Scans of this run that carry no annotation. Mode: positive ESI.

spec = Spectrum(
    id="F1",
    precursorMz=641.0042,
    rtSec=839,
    mzs=np.array([267.951,331.000,455.980,539.984,562.007,582.017,602.023,603.009,603.354,622.030]),
    intensities=np.array([95,98,110,110,144,211,1000,127,97,115])
)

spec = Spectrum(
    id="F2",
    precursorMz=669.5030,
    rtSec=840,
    mzs=np.array([415.984,417.984,505.898,540.002,541.791,582.022,602.027,622.029,623.023,640.987]),
    intensities=np.array([56,49,54,178,52,99,172,1000,187,121])
)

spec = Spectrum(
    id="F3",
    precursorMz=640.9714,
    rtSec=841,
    mzs=np.array([367.878,517.980,519.967,523.910,539.938,601.899,601.997,602.998,637.944,640.970]),
    intensities=np.array([45,43,43,45,55,47,1000,360,60,182])
)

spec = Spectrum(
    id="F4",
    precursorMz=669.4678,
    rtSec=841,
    mzs=np.array([477.958,539.990,602.002,603.002,621.888,621.944,621.998,622.978,629.458,641.483]),
    intensities=np.array([57,124,154,76,58,75,1000,126,57,59])
)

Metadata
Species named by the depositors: Coral
Instrument: Q Exactive
Dataset: Coral Organelles
Keywords: Coral, non-targted metabolomics
